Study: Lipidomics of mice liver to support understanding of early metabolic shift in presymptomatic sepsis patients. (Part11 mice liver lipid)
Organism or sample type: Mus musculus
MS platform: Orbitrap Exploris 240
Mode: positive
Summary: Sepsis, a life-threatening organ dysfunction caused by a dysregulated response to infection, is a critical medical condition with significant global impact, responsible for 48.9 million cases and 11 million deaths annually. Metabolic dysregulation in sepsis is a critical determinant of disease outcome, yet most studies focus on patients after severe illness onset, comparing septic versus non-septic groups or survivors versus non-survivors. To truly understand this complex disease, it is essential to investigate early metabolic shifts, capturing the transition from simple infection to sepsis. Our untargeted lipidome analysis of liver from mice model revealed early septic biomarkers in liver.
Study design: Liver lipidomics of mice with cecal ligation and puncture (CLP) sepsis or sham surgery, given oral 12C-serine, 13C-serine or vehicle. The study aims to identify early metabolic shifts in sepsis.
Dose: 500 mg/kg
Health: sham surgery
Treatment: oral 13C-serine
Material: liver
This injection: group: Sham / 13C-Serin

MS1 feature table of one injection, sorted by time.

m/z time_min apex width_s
729.487 2.16 1.9e5 3
331.248 2.16 1.8e5 5
813.499 2.16 1.8e5 4
538.387 2.16 1.7e5 5
798.427 2.16 1.7e5 3
726.471 2.16 1.5e5 4
801.434 2.16 1.5e5 4
865.444 2.16 1.4e5 4
483.226 2.17 1.1e6 5
690.473 2.17 4.9e5 5
350.254 2.17 1.5e5 26
505.206 2.17 1.4e5 5
447.099 2.17 1.4e5 4
713.611 2.18 5.8e5 6
614.143 2.18 1.4e5 11
728.622 2.20 6.3e5 6
741.640 2.20 4.3e5 4
727.595 2.20 1.6e5 3
673.471 2.20 1.4e5 3
408.308 2.21 1.8e5 3
431.384 2.22 3.9e5 4
228.196 2.22 3.0e5 4
459.416 2.22 2.2e5 3
448.185 2.22 1.7e5 4
411.182 2.22 1.6e5 3
445.400 2.22 1.4e5 3
355.070 2.23 6.2e5 4
476.216 2.23 2.1e5 4
617.399 2.24 2.5e5 5
484.417 2.24 1.4e5 3
848.516 2.24 1.3e5 49
568.155 2.25 2.0e5 4
718.172 2.25 1.4e5 3
540.124 2.26 2.6e5 6
523.097 2.26 2.2e5 5
690.140 2.26 1.5e5 3
538.387 2.30 3.3e5 5
725.278 2.33 3.5e5 3
424.415 2.34 2.1e5 4
519.139 2.34 1.8e5 5
463.131 2.34 1.3e5 5
517.140 2.38 1.3e5 4
643.414 2.39 2.4e5 14
232.928 2.39 1.9e5 41
429.089 2.41 4.7e5 4
582.208 2.41 4.7e5 4
431.384 2.41 2.2e5 4
447.100 2.41 1.7e5 4
459.416 2.42 1.7e5 4
228.196 2.42 1.6e5 4
559.132 2.42 1.4e5 4
484.436 2.46 2.4e5 4
421.195 2.51 1.3e5 4
469.081 2.58 4.5e5 3
447.100 2.58 3.4e5 4
547.403 2.58 3.2e5 4
474.313 2.58 2.4e5 4
429.089 2.58 2.3e5 4
464.126 2.58 2.0e5 4
519.371 2.58 1.6e5 4
410.399 2.64 5.0e5 4
627.419 2.64 4.0e5 4
328.321 2.67 1.9e5 4
456.405 2.70 1.5e5 5
530.376 2.72 1.5e5 4
482.422 2.75 1.3e5 5
552.403 2.79 2.2e5 6
455.334 2.79 1.9e5 5
415.342 2.80 1.6e5 5
343.263 2.81 1.3e5 4
282.905 2.88 4.4e5 46
684.258 2.90 1.1e6 5
299.062 2.90 8.0e5 4
429.089 2.90 4.9e5 5
642.210 2.91 1.2e6 5
653.121 2.91 1.0e6 3
225.043 2.91 9.1e5 5
227.451 2.91 7.1e5 4
227.022 2.91 5.5e5 5
297.083 2.91 5.1e5 5
672.205 2.91 4.4e5 5
685.258 2.92 8.7e5 5
630.261 2.92 4.9e5 5
214.918 2.92 4.6e5 13
300.145 2.92 4.5e5 176
288.922 2.92 4.1e5 15
655.205 2.93 7.0e5 5
283.175 2.97 1.5e5 9
312.362 2.98 5.1e5 4
443.268 2.99 4.4e5 4
350.892 2.99 2.1e5 9
220.935 2.99 1.3e5 9
763.566 3.00 1.5e5 3
511.256 3.00 1.3e5 4
747.593 3.01 4.0e5 3
515.329 3.01 3.8e5 3
371.240 3.01 3.6e5 5
588.418 3.02 3.5e5 4
614.142 3.02 2.4e5 5
560.386 3.02 1.6e5 4
319.263 3.10 3.2e5 3
453.254 3.11 1.8e5 5
533.238 3.11 1.6e5 6
760.463 3.11 1.4e5 39
528.411 3.11 1.4e5 44
892.542 3.11 1.3e5 17
591.462 3.12 4.2e5 3
527.220 3.12 3.8e5 7
931.534 3.12 3.1e5 4
236.168 3.12 3.1e5 5
848.516 3.12 2.6e5 7
595.208 3.12 2.6e5 7
573.226 3.12 2.0e5 5
613.444 3.12 1.9e5 5
284.295 3.12 1.9e5 4
654.332 3.12 1.7e5 6
496.421 3.12 1.7e5 39
572.437 3.12 1.5e5 31
664.550 3.12 1.5e5 5
556.442 3.12 1.5e5 41
370.368 3.12 1.5e5 4
540.447 3.12 1.5e5 42
1006.720 3.12 1.4e5 7
495.230 3.12 1.3e5 7
607.457 3.12 1.3e5 5
746.595 3.13 1.4e6 5
741.582 3.13 1.3e6 3
853.539 3.13 6.9e5 5
557.443 3.13 6.1e5 3
785.599 3.13 5.2e5 3
770.535 3.13 4.1e5 3
427.291 3.13 4.0e5 5
762.569 3.13 3.5e5 5
825.534 3.13 3.4e5 3
331.248 3.13 3.1e5 5
847.515 3.13 2.6e5 5
465.250 3.13 2.1e5 6
512.416 3.13 1.9e5 45
760.647 3.13 1.8e5 3
869.563 3.13 1.7e5 5
424.363 3.13 1.7e5 33
838.561 3.13 1.7e5 4
859.540 3.13 1.7e5 4
854.489 3.13 1.5e5 3
460.258 3.13 1.5e5 5
1007.722 3.13 1.5e5 7
921.508 3.13 1.4e5 4
361.366 3.13 1.4e5 45
640.478 3.13 1.4e5 4
654.459 3.13 1.3e5 4
543.340 3.13 1.3e5 16
511.257 3.14 1.2e6 5
359.316 3.14 1.2e6 4
341.305 3.14 1.1e6 4
791.548 3.14 8.4e5 4
371.240 3.14 6.8e5 5
768.652 3.14 6.7e5 3
397.272 3.14 5.4e5 5
429.279 3.14 5.2e5 5
818.567 3.14 4.5e5 3
768.579 3.14 3.7e5 3
785.548 3.14 2.9e5 4
501.227 3.14 2.5e5 7
376.342 3.14 2.2e5 4
338.342 3.14 2.1e5 7
871.543 3.14 2.0e5 4
725.611 3.14 1.5e5 3
470.369 3.14 1.5e5 21
767.655 3.14 1.4e5 3
638.463 3.14 1.4e5 4
846.552 3.14 1.3e5 2
1020.698 3.14 1.3e5 5
202.078 3.15 1.2e6 4
769.671 3.15 4.4e5 6
780.516 3.15 3.7e5 3
875.521 3.15 2.6e5 5
718.501 3.15 2.5e5 4
203.086 3.15 2.1e5 4
350.254 3.15 1.9e5 17
518.369 3.15 1.7e5 5
1034.677 3.15 1.5e5 7
629.439 3.15 1.4e5 5
781.582 3.15 1.3e5 5
784.685 3.17 6.2e5 5
797.702 3.17 3.9e5 6
579.244 3.17 2.5e5 7
616.463 3.17 1.4e5 45
424.342 3.18 4.1e5 3
336.326 3.18 1.7e5 4
614.143 3.19 1.1e6 4
480.405 3.19 5.9e5 3
452.373 3.19 4.3e5 3
642.174 3.19 1.5e5 3
716.401 3.20 1.4e5 6
558.422 3.20 1.3e5 31
772.464 3.21 1.3e5 7
550.236 3.22 7.6e5 3
429.089 3.22 4.2e5 4
505.178 3.22 2.1e5 3
449.115 3.22 2.0e5 3
